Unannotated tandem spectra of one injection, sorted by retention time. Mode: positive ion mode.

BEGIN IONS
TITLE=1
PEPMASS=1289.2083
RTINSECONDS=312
183.1479 33
198.1225 33
211.1432 53
226.1176 100
340.1602 31
367.2320 28
410.2403 43
436.2524 51
470.2427 27
480.3202 30
566.3278 36
588.2745 33
911.5005 42
1075.5529 27
END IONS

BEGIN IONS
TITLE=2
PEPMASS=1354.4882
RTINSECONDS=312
211.1449 55
226.1165 87
244.1663 47
268.1651 62
367.2347 53
410.2401 62
453.2425 56
473.2391 46
566.3256 57
578.2954 100
682.3654 47
889.5458 46
1167.6008 48
1171.6072 71
END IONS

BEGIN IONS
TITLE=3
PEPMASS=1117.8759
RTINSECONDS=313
183.1462 31
211.1430 31
226.1188 100
268.1638 27
309.1491 20
318.1451 24
340.1593 26
340.1805 22
410.2406 27
436.2520 21
453.2463 33
473.2372 24
624.3695 26
889.5505 20
END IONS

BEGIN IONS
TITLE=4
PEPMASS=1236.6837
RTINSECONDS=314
226.1191 100
268.1291 24
286.1389 19
323.1732 21
341.1817 92
342.1855 24
381.2121 25
399.2230 20
436.2542 25
511.2834 17
624.3737 15
887.4754 16
905.4893 20
1059.6161 16
END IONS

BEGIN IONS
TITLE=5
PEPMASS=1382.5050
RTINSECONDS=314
226.1195 62
268.1657 44
410.2399 51
465.2114 31
480.3167 42
566.3311 45
578.2960 36
584.3072 37
736.3655 39
1167.6025 34
1284.6996 43
1285.6954 43
1363.7258 100
1364.7290 98
END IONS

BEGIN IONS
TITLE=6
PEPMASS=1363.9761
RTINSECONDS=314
211.1440 42
226.1185 100
226.1549 33
244.1647 72
245.1262 38
261.1252 45
268.1674 51
323.1739 34
367.2323 38
368.2322 35
436.2650 53
473.2361 46
623.2789 67
1363.9907 46
END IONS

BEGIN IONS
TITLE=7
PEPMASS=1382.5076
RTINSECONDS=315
226.1183 55
244.1642 51
268.1651 54
367.2346 40
410.2402 77
453.2440 40
473.2400 45
566.3278 55
578.2960 46
736.3703 42
1284.6971 41
1285.6985 38
1363.7251 100
1364.7307 79
END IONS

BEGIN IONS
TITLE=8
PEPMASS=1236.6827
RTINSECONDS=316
183.1487 14
226.1179 89
268.1294 18
286.1389 16
323.1716 19
341.1821 100
342.1841 18
381.2161 18
399.2242 15
408.2596 12
436.2563 24
511.2921 13
905.4814 13
1059.6306 18
END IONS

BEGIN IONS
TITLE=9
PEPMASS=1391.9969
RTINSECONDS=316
183.1490 46
211.1430 38
226.1230 54
249.1622 39
268.1680 35
367.2319 49
460.2188 100
473.2369 41
736.3589 72
737.3652 47
1167.6074 68
1284.6874 38
1363.7113 98
1364.7360 75
END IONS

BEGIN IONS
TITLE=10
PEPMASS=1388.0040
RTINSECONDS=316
183.1486 43
211.1429 37
226.1174 74
244.1638 48
268.1629 42
367.2326 82
453.2412 36
460.2102 39
480.3170 37
736.3630 45
1168.6111 37
1363.7322 100
1364.7319 77
1365.7355 47
END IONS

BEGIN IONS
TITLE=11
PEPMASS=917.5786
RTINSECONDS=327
183.1524 38
197.1264 22
198.1221 24
211.1447 41
226.1192 100
226.1532 28
323.1739 19
324.1763 21
354.1794 21
511.2968 23
583.8317 18
598.3030 20
624.3719 26
640.3855 26
END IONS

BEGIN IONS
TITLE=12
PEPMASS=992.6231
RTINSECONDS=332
110.0739 24
169.1335 19
183.1484 60
198.1256 30
211.1453 78
226.1198 100
227.1179 23
245.1291 18
323.1703 23
354.1821 27
436.2550 26
453.2388 25
511.2893 26
697.3837 22
END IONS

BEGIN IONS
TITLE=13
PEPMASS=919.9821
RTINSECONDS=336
183.1487 46
211.1460 34
212.1462 17
217.1316 17
226.1180 100
226.1569 28
257.1229 19
323.1745 35
437.2484 17
507.2229 20
624.3871 17
640.3754 27
640.8740 16
753.4523 16
END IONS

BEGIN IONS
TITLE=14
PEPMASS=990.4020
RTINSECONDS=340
183.1485 61
197.1280 23
211.1430 52
226.1164 100
228.1297 21
323.1701 18
327.1681 21
354.1754 19
453.2448 27
507.2196 24
598.2985 19
624.3745 22
640.3755 26
640.8740 20
END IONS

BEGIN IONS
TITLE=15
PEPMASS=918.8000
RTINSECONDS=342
183.1486 51
198.1242 18
211.1418 26
226.1199 100
226.1508 21
323.1734 34
327.1652 16
339.1977 19
354.1740 26
426.2371 18
507.2268 17
624.3737 31
640.3748 21
640.8781 17
END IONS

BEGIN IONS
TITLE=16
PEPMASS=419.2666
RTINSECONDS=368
97.9939 8
135.0771 8
178.0113 7
229.1079 33
230.1211 9
247.1231 100
265.1327 92
266.1341 27
280.1012 7
283.1430 20
289.0270 8
298.0713 9
317.1503 7
374.9871 7
END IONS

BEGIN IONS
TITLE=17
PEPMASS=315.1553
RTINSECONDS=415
126.9703 7
149.0607 25
150.0301 8
219.1740 14
239.1468 16
255.0988 8
257.1400 37
261.1050 8
267.1730 8
275.1520 100
276.1496 10
276.1849 10
293.1644 51
313.1856 8
END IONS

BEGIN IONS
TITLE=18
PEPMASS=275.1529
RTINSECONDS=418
128.9879 3
133.0160 2
141.0219 2
149.0228 2
155.0949 2
215.1112 2
215.1355 2
223.1583 2
239.1314 19
240.1393 3
256.2729 2
257.1414 28
258.1472 4
275.1527 100
END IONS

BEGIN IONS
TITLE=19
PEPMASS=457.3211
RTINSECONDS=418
239.1322 17
240.1344 2
257.1407 27
275.1526 100
276.1568 14
277.1870 6
293.1624 35
294.1705 5
311.1744 4
END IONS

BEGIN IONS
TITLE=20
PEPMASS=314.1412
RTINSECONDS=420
105.0320 10
135.1220 9
140.9985 9
149.0638 27
189.0135 8
201.0216 15
219.1754 12
239.1307 22
255.0750 8
257.1390 38
275.1515 100
276.1547 24
293.1659 63
309.1384 12
END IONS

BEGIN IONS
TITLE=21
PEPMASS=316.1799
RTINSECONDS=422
105.0330 9
131.9322 6
149.0612 48
187.0233 6
188.9789 5
239.1319 22
240.1354 7
257.1410 28
258.1496 5
275.1523 100
276.1575 11
293.1624 37
294.1663 8
311.1776 6
END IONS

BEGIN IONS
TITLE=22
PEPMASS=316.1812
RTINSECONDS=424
105.0323 15
135.9965 5
149.0606 45
149.1442 7
160.9954 11
239.1279 26
255.1049 8
257.1402 20
258.1395 8
271.1068 6
275.1514 100
276.1555 11
280.0046 5
293.1637 33
END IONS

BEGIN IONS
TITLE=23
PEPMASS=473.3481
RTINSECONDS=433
149.0098 16
167.0230 17
217.1261 55
223.0494 57
267.1644 11
285.1754 38
303.1826 100
304.1901 13
321.1958 26
322.2262 29
322.7294 17
359.2136 77
360.2150 18
377.2197 31
END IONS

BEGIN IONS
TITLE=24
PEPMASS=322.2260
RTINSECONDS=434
107.0848 13
130.9963 10
149.0129 19
153.0042 12
167.0234 30
185.0318 13
190.9612 9
217.0128 8
223.0439 8
241.0548 10
267.1594 21
285.1752 35
285.2391 7
303.1828 100
END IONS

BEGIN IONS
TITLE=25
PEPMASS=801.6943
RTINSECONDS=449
125.0021 5
184.0744 100
185.0776 4
186.0773 6
222.0219 4
319.0459 4
377.8683 5
459.2642 5
494.1756 4
521.4651 4
531.0885 4
703.3411 4
745.8889 4
799.4773 20
END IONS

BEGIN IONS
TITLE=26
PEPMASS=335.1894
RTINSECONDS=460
105.0313 8
149.0084 10
168.9951 8
174.9920 8
176.9854 9
182.9983 8
189.0045 16
190.9980 18
217.0209 8
245.1011 8
265.0841 8
317.1787 100
318.1816 18
335.1894 97
END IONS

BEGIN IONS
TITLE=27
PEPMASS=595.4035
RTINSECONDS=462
301.2079 2
317.1794 82
318.1843 11
319.1619 2
319.1812 3
335.1888 100
336.1938 25
337.1921 4
339.1693 2
353.2001 2
END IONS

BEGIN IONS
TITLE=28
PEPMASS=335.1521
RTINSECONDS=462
131.0016 16
140.9850 21
142.9782 12
148.9937 13
166.9995 15
172.9924 19
174.9864 21
176.9905 17
189.0057 30
191.0028 16
193.0352 14
317.1792 100
318.1794 23
333.1516 19
END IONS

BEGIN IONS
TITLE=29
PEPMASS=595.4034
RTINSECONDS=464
301.1564 2
301.2034 3
317.1779 88
318.1796 13
319.1774 2
323.1968 3
335.1896 100
336.1912 17
337.1957 5
339.1919 3
353.1993 2
353.2211 2
END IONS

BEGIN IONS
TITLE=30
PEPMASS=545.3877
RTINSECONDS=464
317.1790 72
318.1856 13
335.1895 100
335.2732 3
336.1915 16
END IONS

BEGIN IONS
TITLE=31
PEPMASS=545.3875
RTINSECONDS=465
147.0590 3
158.1161 3
159.9666 3
313.1811 3
317.1792 93
317.3774 4
318.1832 12
319.1812 5
335.1889 100
336.1962 33
353.2013 6
377.2693 3
404.3126 4
510.4716 3
END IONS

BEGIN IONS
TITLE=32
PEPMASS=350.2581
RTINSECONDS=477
112.0304 11
131.0014 36
149.0164 29
153.0053 10
167.0227 27
223.0507 17
257.2433 11
295.1951 23
313.2036 42
313.2694 14
327.1626 13
329.2044 13
331.2139 100
332.2257 14
END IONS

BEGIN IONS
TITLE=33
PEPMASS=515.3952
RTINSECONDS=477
149.0122 13
167.0226 27
223.0515 54
231.1457 41
240.1491 18
295.1940 21
313.2036 19
313.2734 21
331.2154 100
332.2134 13
350.2579 24
350.7586 18
387.2430 32
405.2516 34
END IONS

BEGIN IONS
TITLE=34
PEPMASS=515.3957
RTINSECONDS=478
130.9985 19
149.0121 29
167.0231 41
212.1368 17
223.0491 100
231.1410 48
295.1938 18
313.2027 33
331.2173 96
350.2549 64
350.7592 28
351.2614 15
387.2401 71
405.2544 30
END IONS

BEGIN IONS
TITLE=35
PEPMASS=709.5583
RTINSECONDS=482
343.1942 11
344.2024 3
353.2666 100
354.2709 23
355.2753 3
361.1953 3
361.2673 3
363.7643 4
378.3397 3
379.2804 68
380.2839 18
417.2451 3
473.2084 3
709.5507 5
END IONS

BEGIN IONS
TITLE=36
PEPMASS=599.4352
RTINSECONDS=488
319.1960 15
320.1945 3
321.2274 3
337.2045 100
337.3074 2
338.2065 22
339.2104 4
355.2150 17
356.2180 3
END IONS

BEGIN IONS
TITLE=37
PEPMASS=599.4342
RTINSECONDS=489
319.1955 24
320.1982 4
337.2054 100
338.2094 19
339.2168 3
355.2151 23
356.2202 3
END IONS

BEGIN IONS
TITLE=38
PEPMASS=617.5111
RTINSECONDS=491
185.0063 17
189.0066 25
239.0588 14
334.1680 54
335.1673 100
336.1667 18
337.1675 81
338.1711 26
339.1609 35
353.1831 25
455.9850 21
477.9921 27
540.0097 45
617.5169 89
END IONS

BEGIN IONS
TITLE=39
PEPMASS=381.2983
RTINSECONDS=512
131.0000 37
149.0129 20
156.9768 20
161.0099 21
170.9955 59
171.0303 22
174.9895 72
185.0108 63
187.0038 21
189.0067 100
191.0028 23
195.0698 26
199.0239 23
203.0211 47
END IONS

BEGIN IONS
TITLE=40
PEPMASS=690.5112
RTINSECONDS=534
121.0981 7
137.1314 8
184.0732 39
187.1528 9
211.2023 11
254.2509 9
285.2423 10
339.2809 14
362.9990 7
365.1021 13
381.2439 11
447.2837 10
549.4867 100
550.4899 36
END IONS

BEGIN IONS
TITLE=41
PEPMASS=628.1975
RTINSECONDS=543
223.0646 57
225.0424 41
266.9987 21
281.0474 17
285.0104 62
287.0097 19
299.0593 51
303.0150 16
355.0713 100
356.0709 72
357.0646 24
359.0288 38
371.1043 32
373.0880 23
END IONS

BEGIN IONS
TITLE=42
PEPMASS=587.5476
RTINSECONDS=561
138.1374 6
166.1736 6
252.1851 4
269.1772 5
327.3265 6
332.9466 5
349.9842 5
455.9848 6
558.0099 11
587.5455 100
END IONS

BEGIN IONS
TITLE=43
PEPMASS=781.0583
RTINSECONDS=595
87.0407 11
115.0747 10
175.1348 17
184.0731 100
203.1292 7
215.1606 7
229.1489 10
359.2018 8
399.2556 9
417.2443 20
475.2905 15
533.3298 10
534.3287 7
765.4939 19
END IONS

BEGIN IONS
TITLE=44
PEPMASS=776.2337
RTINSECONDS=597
223.0638 23
281.0507 21
285.0093 19
297.0815 17
299.0617 56
300.0605 16
303.0175 15
355.0706 100
356.0710 24
357.0662 22
359.0282 49
371.1059 21
373.0793 17
429.0924 22
END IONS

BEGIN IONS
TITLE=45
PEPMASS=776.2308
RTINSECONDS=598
167.0569 17
223.0651 21
225.0458 15
285.0099 27
299.0592 47
300.0657 18
341.0204 19
355.0680 100
356.0722 17
357.0639 16
359.0286 46
361.0271 15
371.0978 20
429.0918 14
END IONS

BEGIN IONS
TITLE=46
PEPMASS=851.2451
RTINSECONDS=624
223.0636 13
281.0516 13
299.0612 46
300.0585 9
341.0139 12
355.0686 100
356.0706 21
357.0702 15
359.0260 26
360.0330 12
371.1019 24
372.1041 13
373.0977 12
429.0915 20
END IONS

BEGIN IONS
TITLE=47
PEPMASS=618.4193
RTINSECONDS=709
115.9655 20
117.9689 16
334.9649 19
335.2538 16
337.0076 22
475.9961 23
478.0051 27
540.0031 100
558.0172 60
572.0510 26
573.3566 21
END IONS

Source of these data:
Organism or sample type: Homo sapiens
MS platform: maXis
Method: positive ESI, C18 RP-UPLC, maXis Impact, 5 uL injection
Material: breast milk
Extract: methanol-water (4:1)
Clinical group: healthy
